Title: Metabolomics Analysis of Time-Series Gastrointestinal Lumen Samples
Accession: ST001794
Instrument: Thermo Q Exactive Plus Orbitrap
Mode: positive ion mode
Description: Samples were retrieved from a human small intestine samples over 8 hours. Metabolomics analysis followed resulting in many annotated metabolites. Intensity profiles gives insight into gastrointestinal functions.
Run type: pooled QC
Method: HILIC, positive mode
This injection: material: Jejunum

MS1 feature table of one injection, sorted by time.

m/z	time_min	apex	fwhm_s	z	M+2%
170.093	9.57	2.9e5	3	-	-
342.140	9.57	2.4e5	7	-	-
546.204	9.57	2.4e5	4	-	-
332.157	9.57	2.3e5	2	-	-
404.251	9.57	5.5e5	2	-	-
413.215	9.57	2.4e5	2	-	-
257.125	9.58	6.2e5	7	-	-
234.182	9.58	3.1e5	4	-	-
77.039	9.59	1.7e6	13	1	-
95.049	9.59	6.4e5	108	-	-
214.102	9.60	1.3e6	98	-	-
122.097	9.60	7.9e5	22	-	-
197.102	9.60	7.5e5	5	-	-
88.112	9.60	6.6e5	99	-	-
101.079	9.60	5.3e5	113	-	-
183.161	9.60	3.4e5	5	-	-
176.116	9.60	2.5e6	5	-	-
118.087	9.60	2.2e6	4	-	-
356.275	9.60	1.5e6	3	1	-
163.133	9.60	1.1e6	56	-	-
371.214	9.60	7.0e5	3	-	-
114.092	9.60	6.4e5	34	-	-
116.071	9.60	6.1e5	5	-	-
70.065	9.60	5.5e5	3	-	-
158.093	9.60	5.5e5	6	-	-
292.199	9.60	2.7e5	3	-	-
523.344	9.60	2.5e5	2	-	-
355.269	9.60	2.3e5	2	-	-
191.067	9.60	2.2e5	3	-	-
378.258	9.60	2.2e5	2	-	-
130.098	9.61	6.5e5	5	-	-
262.104	9.61	3.7e5	3	-	-
135.102	9.62	8.6e5	161	-	-
177.110	9.62	2.2e5	4	-	-
70.065	9.63	4.3e5	5	-	-
522.204	9.64	1.9e6	3	1	-
60.045	9.64	7.2e5	19	-	-
241.130	9.64	4.4e5	5	-	-
342.140	9.64	3.0e5	2	-	-
339.665	9.64	2.8e5	3	2	-
